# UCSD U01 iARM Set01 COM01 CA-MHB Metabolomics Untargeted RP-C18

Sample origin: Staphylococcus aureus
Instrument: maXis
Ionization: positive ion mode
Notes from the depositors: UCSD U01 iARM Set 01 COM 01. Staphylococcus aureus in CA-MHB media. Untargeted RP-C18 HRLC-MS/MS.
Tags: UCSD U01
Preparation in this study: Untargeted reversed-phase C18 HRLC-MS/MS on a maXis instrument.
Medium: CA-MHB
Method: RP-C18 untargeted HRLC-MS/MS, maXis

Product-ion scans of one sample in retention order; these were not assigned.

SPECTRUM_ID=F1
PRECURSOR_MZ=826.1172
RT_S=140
m/z,Intensität
622.029,1.000
188.074,0.292
205.100,0.186
623.032,0.157
189.077,0.038

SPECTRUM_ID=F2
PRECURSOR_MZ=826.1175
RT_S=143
m/z,Intensität
622.029,1.000
188.074,0.276
205.101,0.182
623.030,0.133
189.077,0.035

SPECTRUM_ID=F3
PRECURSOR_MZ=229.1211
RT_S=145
m/z,Intensität
84.050,1.000
72.087,0.354
116.075,0.309
86.102,0.237
70.072,0.144
183.117,0.126
138.095,0.113
110.076,0.091
125.074,0.065
84.089,0.064

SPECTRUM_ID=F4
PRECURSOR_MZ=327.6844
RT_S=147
m/z,Intensität
110.076,1.000
84.086,0.473
227.116,0.318
86.102,0.159
129.107,0.126
213.123,0.086
209.106,0.080
228.118,0.079
111.076,0.063
102.059,0.062

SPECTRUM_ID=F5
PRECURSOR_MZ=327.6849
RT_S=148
m/z,Intensität
110.076,1.000
84.086,0.605
227.118,0.287
86.102,0.229
111.079,0.162
129.107,0.135
209.109,0.108
141.070,0.094
84.050,0.089
185.167,0.081

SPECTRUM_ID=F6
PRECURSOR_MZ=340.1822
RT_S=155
m/z,Intensität
110.076,1.000
155.097,0.500
266.128,0.456
323.150,0.389
305.138,0.273
288.112,0.256
249.101,0.217
70.071,0.212
147.080,0.189
130.055,0.157

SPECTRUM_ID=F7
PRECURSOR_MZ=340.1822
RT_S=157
m/z,Intensität
110.076,1.000
155.096,0.610
323.148,0.463
266.127,0.442
70.072,0.302
288.112,0.295
305.137,0.268
249.101,0.186
147.081,0.186
130.054,0.153

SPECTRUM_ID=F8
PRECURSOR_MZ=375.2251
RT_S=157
m/z,Intensität
136.080,1.000
129.106,0.717
233.132,0.615
86.102,0.568
116.076,0.444
70.072,0.283
279.135,0.178
102.060,0.163
110.076,0.157
234.135,0.154

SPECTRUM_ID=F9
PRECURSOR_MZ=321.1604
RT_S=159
m/z,Intensität
110.076,1.000
120.085,0.432
129.107,0.267
84.086,0.240
116.074,0.125
266.165,0.095
70.070,0.088
249.142,0.085
122.076,0.083
155.094,0.081

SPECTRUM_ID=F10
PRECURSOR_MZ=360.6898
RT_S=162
m/z,Intensität
110.076,1.000
129.106,0.906
116.075,0.428
84.086,0.266
176.122,0.250
84.050,0.192
226.123,0.188
70.072,0.186
251.152,0.130
166.065,0.115

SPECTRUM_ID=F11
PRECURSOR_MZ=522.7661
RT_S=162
m/z,Intensität
332.149,1.000
86.102,0.704
235.095,0.557
129.107,0.437
240.138,0.412
148.065,0.410
157.102,0.378
70.071,0.324
185.096,0.311
472.239,0.305

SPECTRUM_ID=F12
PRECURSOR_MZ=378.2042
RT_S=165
m/z,Intensität
136.080,1.000
116.075,0.217
235.148,0.178
137.083,0.103
110.075,0.071
129.107,0.059
70.071,0.044
221.106,0.040
72.086,0.035
84.086,0.033

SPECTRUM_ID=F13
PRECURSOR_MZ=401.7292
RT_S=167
m/z,Intensität
244.133,1.000
147.081,0.904
136.080,0.768
129.106,0.727
84.086,0.680
70.071,0.646
299.211,0.542
130.054,0.531
181.137,0.490
281.200,0.315

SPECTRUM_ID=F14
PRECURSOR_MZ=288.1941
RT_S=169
m/z,Intensität
86.102,1.000
129.107,0.362
143.122,0.270
175.112,0.206
118.091,0.163
70.072,0.127
110.077,0.126
72.087,0.103
116.075,0.093
87.104,0.057

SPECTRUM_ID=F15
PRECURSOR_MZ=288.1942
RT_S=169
m/z,Intensität
86.102,1.000
129.106,0.348
118.091,0.198
175.112,0.181
72.087,0.090
143.122,0.090
116.075,0.051
171.117,0.050
69.076,0.043
70.071,0.042

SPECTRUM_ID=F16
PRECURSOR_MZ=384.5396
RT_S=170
m/z,Intensität
110.076,1.000
266.127,0.581
155.096,0.541
70.071,0.448
259.139,0.312
363.179,0.286
215.142,0.234
235.122,0.234
183.152,0.230
101.076,0.226

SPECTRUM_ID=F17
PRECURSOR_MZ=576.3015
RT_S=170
m/z,Intensität
314.173,1.000
217.122,0.731
363.180,0.343
266.127,0.331
235.121,0.253
155.096,0.179
315.172,0.177
428.216,0.159
110.076,0.157
419.722,0.126

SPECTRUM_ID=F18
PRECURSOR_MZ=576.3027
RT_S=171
m/z,Intensität
314.173,1.000
217.122,0.718
363.180,0.371
266.128,0.341
235.122,0.249
315.169,0.188
110.076,0.175
500.240,0.158
155.097,0.156
70.071,0.141

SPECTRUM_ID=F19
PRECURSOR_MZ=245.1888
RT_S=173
m/z,Intensität
86.102,1.000
84.050,0.357
84.086,0.123
197.130,0.109
227.089,0.100
110.076,0.097
69.075,0.088
120.085,0.079
87.104,0.076
132.105,0.052

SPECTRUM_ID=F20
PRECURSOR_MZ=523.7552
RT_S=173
m/z,Intensität
217.121,1.000
244.132,0.497
129.108,0.341
314.174,0.309
70.072,0.261
110.076,0.226
86.102,0.182
147.080,0.170
227.112,0.165
244.092,0.155

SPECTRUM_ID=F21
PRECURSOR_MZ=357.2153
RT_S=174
m/z,Intensität
129.107,1.000
86.102,0.787
226.121,0.479
84.050,0.479
84.087,0.444
148.065,0.358
115.090,0.319
70.071,0.291
228.137,0.288
198.127,0.261

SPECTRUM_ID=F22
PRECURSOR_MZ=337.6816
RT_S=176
m/z,Intensität
244.132,1.000
143.122,0.967
147.080,0.827
70.072,0.626
233.131,0.545
136.080,0.521
130.055,0.519
72.087,0.282
227.106,0.237
261.127,0.186

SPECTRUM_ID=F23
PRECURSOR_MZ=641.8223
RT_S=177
m/z,Intensität
314.173,1.000
217.122,0.704
269.109,0.338
363.181,0.259
327.169,0.231
380.173,0.227
226.121,0.222
244.132,0.201
212.106,0.195
397.166,0.189

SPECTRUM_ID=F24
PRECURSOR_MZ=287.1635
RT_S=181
m/z,Intensität
214.133,1.000
186.139,0.657
70.071,0.636
116.075,0.506
112.092,0.418
169.112,0.412
110.076,0.323
127.091,0.306
155.086,0.216
120.085,0.196

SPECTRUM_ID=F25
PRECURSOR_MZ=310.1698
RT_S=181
m/z,Intensität
244.168,1.000
70.071,0.474
147.117,0.440
120.085,0.401
129.107,0.399
104.057,0.299
217.137,0.298
130.090,0.291
84.086,0.263
300.175,0.204

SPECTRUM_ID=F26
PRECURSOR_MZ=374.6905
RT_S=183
m/z,Intensität
244.169,1.000
167.085,0.856
185.095,0.444
147.117,0.379
217.137,0.310
70.071,0.223
233.098,0.196
130.091,0.179
129.106,0.157
120.085,0.117

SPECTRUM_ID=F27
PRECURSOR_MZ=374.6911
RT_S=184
m/z,Intensität
244.169,1.000
167.085,0.971
185.096,0.460
147.117,0.400
217.137,0.379
70.071,0.272
233.099,0.199
130.091,0.195
129.107,0.191
120.085,0.163

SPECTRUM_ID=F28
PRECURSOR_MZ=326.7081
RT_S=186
m/z,Intensität
244.132,1.000
147.081,0.856
169.137,0.706
70.071,0.635
185.169,0.619
130.054,0.521
86.102,0.394
213.163,0.347
227.106,0.341
72.087,0.283

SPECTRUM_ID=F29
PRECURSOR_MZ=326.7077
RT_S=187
m/z,Intensität
244.132,1.000
147.080,0.894
169.137,0.757
70.071,0.725
185.168,0.598
130.054,0.533
86.102,0.466
72.087,0.345
213.163,0.337
227.106,0.329

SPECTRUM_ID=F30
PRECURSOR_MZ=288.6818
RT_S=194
m/z,Intensität
110.076,1.000
223.159,0.459
178.138,0.409
116.075,0.264
251.153,0.194
70.071,0.155
86.102,0.063
224.161,0.054
179.141,0.049
111.077,0.047

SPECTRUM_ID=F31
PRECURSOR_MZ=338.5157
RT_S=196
m/z,Intensität
110.076,1.000
244.169,0.398
147.117,0.237
70.071,0.231
129.107,0.229
130.090,0.173
84.086,0.158
120.085,0.128
266.164,0.117
217.138,0.107

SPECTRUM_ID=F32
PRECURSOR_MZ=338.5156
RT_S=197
m/z,Intensität
110.076,1.000
244.168,0.358
70.071,0.245
147.117,0.233
129.106,0.194
130.090,0.188
84.087,0.179
120.085,0.170
217.136,0.126
116.075,0.100

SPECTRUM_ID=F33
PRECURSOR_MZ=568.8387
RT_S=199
m/z,Intensität
230.117,1.000
226.122,0.276
468.247,0.275
339.205,0.156
213.090,0.136
231.119,0.126
70.071,0.088
129.106,0.081
469.249,0.071
133.065,0.061

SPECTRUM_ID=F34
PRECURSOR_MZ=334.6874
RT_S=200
m/z,Intensität
201.127,1.000
110.077,0.843
212.106,0.582
70.072,0.557
156.106,0.406
167.084,0.382
120.086,0.360
84.086,0.282
86.102,0.279
229.157,0.278

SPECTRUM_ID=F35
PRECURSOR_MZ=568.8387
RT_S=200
m/z,Intensität
230.117,1.000
226.122,0.370
468.247,0.292
339.205,0.201
213.090,0.180
70.071,0.129
231.119,0.125
129.106,0.096
469.250,0.083
133.065,0.080

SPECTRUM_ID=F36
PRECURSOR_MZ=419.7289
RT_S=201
m/z,Intensität
155.086,1.000
230.116,0.903
217.136,0.536
183.153,0.500
70.071,0.409
337.224,0.386
245.131,0.339
213.090,0.286
399.205,0.281
252.138,0.251

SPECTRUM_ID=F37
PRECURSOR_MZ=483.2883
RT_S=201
m/z,Intensität
215.142,1.000
211.147,0.254
183.153,0.245
70.071,0.175
86.102,0.170
308.199,0.162
409.246,0.129
216.145,0.122
391.236,0.107
312.193,0.095

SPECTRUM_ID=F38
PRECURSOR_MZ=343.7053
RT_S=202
m/z,Intensität
214.133,1.000
70.071,0.573
169.112,0.468
186.138,0.376
112.092,0.302
229.158,0.276
197.107,0.270
155.086,0.219
127.091,0.175
311.185,0.137

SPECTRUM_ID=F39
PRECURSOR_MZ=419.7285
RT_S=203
m/z,Intensität
155.086,1.000
230.117,0.900
217.137,0.585
70.071,0.563
183.152,0.515
337.224,0.424
245.132,0.401
213.090,0.316
252.136,0.289
240.173,0.261

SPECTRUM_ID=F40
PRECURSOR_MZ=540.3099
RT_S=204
m/z,Intensität
215.142,1.000
200.143,0.726
308.199,0.184
155.122,0.160
86.102,0.153
70.071,0.139
183.117,0.126
216.146,0.117
409.247,0.111
228.138,0.105

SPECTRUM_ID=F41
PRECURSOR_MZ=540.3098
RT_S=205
m/z,Intensität
215.142,1.000
200.143,0.561
155.122,0.175
308.198,0.171
70.072,0.158
86.102,0.149
183.117,0.141
409.247,0.135
216.145,0.120
537.302,0.116

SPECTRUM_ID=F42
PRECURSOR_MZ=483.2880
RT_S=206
m/z,Intensität
215.142,1.000
183.153,0.363
211.146,0.235
70.071,0.215
308.197,0.182
86.101,0.152
216.147,0.127
409.246,0.113
440.251,0.113
312.193,0.087

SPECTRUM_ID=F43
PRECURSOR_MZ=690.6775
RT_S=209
m/z,Intensität
428.216,1.000
331.162,0.423
120.085,0.252
429.219,0.223
323.173,0.222
229.158,0.216
485.242,0.212
195.116,0.207
380.173,0.203
226.120,0.199

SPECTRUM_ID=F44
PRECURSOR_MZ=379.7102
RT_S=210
m/z,Intensität
217.137,1.000
70.071,0.501
245.132,0.396
199.112,0.347
227.106,0.341
120.085,0.328
171.116,0.316
143.122,0.280
268.168,0.231
118.092,0.221

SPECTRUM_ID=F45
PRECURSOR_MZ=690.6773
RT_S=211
m/z,Intensität
428.216,1.000
229.158,0.452
331.164,0.449
120.085,0.372
183.153,0.349
249.100,0.326
211.147,0.324
362.183,0.322
344.183,0.269
326.211,0.267

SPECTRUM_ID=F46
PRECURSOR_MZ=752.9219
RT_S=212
m/z,Intensität
215.143,1.000
344.184,0.845
340.164,0.365
453.249,0.318
653.362,0.285
588.303,0.261
638.352,0.238
227.106,0.202
226.121,0.194
217.138,0.180

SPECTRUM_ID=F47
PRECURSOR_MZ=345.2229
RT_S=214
m/z,Intensität
110.076,1.000
223.158,0.673
251.154,0.607
178.137,0.351
70.071,0.252
166.065,0.173
116.076,0.156
229.158,0.137
86.102,0.113
224.163,0.111

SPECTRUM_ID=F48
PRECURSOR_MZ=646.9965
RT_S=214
m/z,Intensität
229.157,1.000
428.216,0.850
120.087,0.449
331.161,0.432
344.185,0.380
266.128,0.368
226.121,0.334
70.071,0.312
155.087,0.312
363.180,0.308

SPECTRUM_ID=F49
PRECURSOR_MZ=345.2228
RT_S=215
m/z,Intensität
110.076,1.000
223.158,0.869
251.153,0.552
178.138,0.315
70.071,0.269
116.075,0.134
229.157,0.131
166.066,0.110
111.077,0.110
224.161,0.109

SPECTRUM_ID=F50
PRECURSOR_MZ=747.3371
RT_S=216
m/z,Intensität
747.338,1.000
244.168,0.943
357.114,0.354
245.170,0.149
213.126,0.122
229.157,0.120
215.142,0.100
70.072,0.099
147.117,0.096
226.160,0.091

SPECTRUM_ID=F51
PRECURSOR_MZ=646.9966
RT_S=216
m/z,Intensität
428.217,1.000
229.159,0.810
331.163,0.587
70.071,0.548
266.128,0.414
120.085,0.387
363.177,0.367
244.133,0.364
217.136,0.323
419.722,0.319

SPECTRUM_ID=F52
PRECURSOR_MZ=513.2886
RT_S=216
m/z,Intensität
245.118,1.000
342.183,0.390
455.267,0.376
171.153,0.326
120.085,0.247
217.137,0.229
427.272,0.168
70.071,0.161
472.293,0.153
195.116,0.137

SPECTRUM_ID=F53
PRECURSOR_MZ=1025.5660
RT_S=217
m/z,Intensität
827.430,1.000
1025.567,0.716
828.433,0.470
781.461,0.403
583.324,0.304
782.464,0.189
829.437,0.119
584.327,0.110
455.266,0.108
653.402,0.082

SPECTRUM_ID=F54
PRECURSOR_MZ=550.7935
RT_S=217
m/z,Intensität
230.116,1.000
337.225,0.394
136.080,0.320
155.085,0.251
365.221,0.249
235.147,0.225
183.153,0.219
217.137,0.186
213.090,0.164
245.131,0.152

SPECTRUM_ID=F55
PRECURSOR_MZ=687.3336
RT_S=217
m/z,Intensität
229.158,1.000
217.085,0.243
534.222,0.202
212.106,0.191
440.252,0.176
230.161,0.139
70.071,0.099
288.121,0.086
535.224,0.072
167.085,0.072

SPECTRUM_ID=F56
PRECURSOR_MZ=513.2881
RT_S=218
m/z,Intensität
245.118,1.000
342.184,0.424
455.267,0.356
171.153,0.348
120.085,0.273
217.137,0.265
70.072,0.193
427.272,0.183
472.293,0.161
195.117,0.154

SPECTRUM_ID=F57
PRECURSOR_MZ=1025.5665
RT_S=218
m/z,Intensität
827.431,1.000
1025.568,0.628
828.433,0.468
781.462,0.399
583.325,0.305
782.465,0.189
829.436,0.109
584.327,0.107
455.268,0.098
653.403,0.084

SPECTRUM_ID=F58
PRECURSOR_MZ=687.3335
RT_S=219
m/z,Intensität
229.158,1.000
217.085,0.233
534.220,0.222
212.106,0.204
440.252,0.183
230.161,0.154
70.071,0.102
167.085,0.101
288.122,0.083
309.147,0.076

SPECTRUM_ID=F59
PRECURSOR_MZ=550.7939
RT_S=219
m/z,Intensität
230.117,1.000
337.226,0.386
136.080,0.327
155.086,0.302
217.136,0.225
183.153,0.221
365.220,0.209
235.147,0.206
70.072,0.188
213.091,0.182

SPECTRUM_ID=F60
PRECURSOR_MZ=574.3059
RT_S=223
m/z,Intensität
187.112,1.000
116.075,0.701
110.076,0.385
215.106,0.303
302.152,0.279
70.072,0.274
183.153,0.268
169.137,0.235
229.156,0.223
251.155,0.178
